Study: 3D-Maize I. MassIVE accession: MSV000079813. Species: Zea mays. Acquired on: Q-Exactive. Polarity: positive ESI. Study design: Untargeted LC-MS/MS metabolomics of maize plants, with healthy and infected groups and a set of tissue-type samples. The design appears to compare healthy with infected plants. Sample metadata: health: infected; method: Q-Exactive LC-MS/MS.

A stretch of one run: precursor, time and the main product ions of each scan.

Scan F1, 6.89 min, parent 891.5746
high (>50%):
181.047; 195.099; 539.242
mid (10-50%):
81.071; 83.087; 109.103; 240.063; 253.072; 265.145; 293.141; 309.134; 337.167; 349.242; 365.163; 377.238; 393.229; 405.224; 421.228; 547.335; 559.371; 577.343; 587.363

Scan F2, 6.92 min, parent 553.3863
high (>50%):
313.180
mid (10-50%):
314.184
low (<10%):
95.087; 97.102; 109.102; 123.118; 199.136; 263.201; 311.300; 313.147; 315.183

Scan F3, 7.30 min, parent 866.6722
high (>50%):
866.669
low (<10%):
110.073; 112.088; 184.076; 500.329

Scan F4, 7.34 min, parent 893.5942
high (>50%):
181.047; 195.099; 265.141; 377.230
mid (10-50%):
109.102; 240.060; 253.069; 293.136; 309.131; 324.154; 337.163; 349.234; 393.227; 405.223; 421.227; 435.244; 463.229; 481.242; 519.333; 547.324; 577.336; 593.330

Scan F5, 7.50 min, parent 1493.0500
high (>50%):
184.073
mid (10-50%):
86.097; 146.982
low (<10%):
125.002; 185.077; 780.546; 781.557; 782.568; 783.573; 784.582

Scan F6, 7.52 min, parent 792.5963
high (>50%):
792.596
low (<10%):
86.097; 146.982; 184.074; 185.042; 195.003; 198.974; 376.320; 482.309; 483.313; 612.547

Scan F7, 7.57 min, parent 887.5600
high (>50%):
887.563
mid (10-50%):
184.076; 548.247; 549.253; 607.265; 608.260; 609.278
low (<10%):
95.087; 109.103; 136.941; 150.984; 220.147; 285.998; 459.222; 473.239; 515.250; 516.888; 520.247; 533.264; 547.238; 575.275; 827.562

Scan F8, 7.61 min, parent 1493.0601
high (>50%):
184.073
mid (10-50%):
86.097; 146.982
low (<10%):
125.000; 185.077; 747.506; 780.551; 781.557; 782.565; 783.578; 784.586; 806.564

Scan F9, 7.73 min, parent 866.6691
high (>50%):
866.669
mid (10-50%):
184.076
low (<10%):
79.885; 86.098; 146.983; 210.142; 269.251; 274.812; 351.234; 779.559

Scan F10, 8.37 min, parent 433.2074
high (>50%):
155.070
mid (10-50%):
111.046; 156.074; 173.081; 217.107; 433.206
low (<10%):
76.919; 83.050; 127.077; 129.056; 174.085; 218.112; 389.188

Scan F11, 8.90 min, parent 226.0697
high (>50%):
90.978; 158.083
mid (10-50%):
155.059; 163.942; 165.042; 170.084; 181.953; 208.064
low (<10%):
86.061; 128.952; 146.963; 155.976; 159.086; 160.098; 161.971; 169.075; 178.052; 180.068; 184.971; 203.940; 208.947

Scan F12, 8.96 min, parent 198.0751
high (>50%):
128.951; 130.086; 140.071
mid (10-50%):
88.970; 100.077; 125.003; 125.963; 135.945; 146.963; 153.958; 158.964; 174.985; 176.974; 194.944; 198.078
low (<10%):
106.994; 114.973; 123.045; 131.091; 151.060; 176.015; 179.055

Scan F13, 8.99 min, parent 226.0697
high (>50%):
158.081
mid (10-50%):
90.977; 155.060; 159.087; 163.942; 165.044; 170.081; 208.060
low (<10%):
86.061; 128.952; 138.056; 146.963; 160.098; 164.840; 178.051; 180.067; 181.053; 181.952; 203.941; 208.944; 226.072
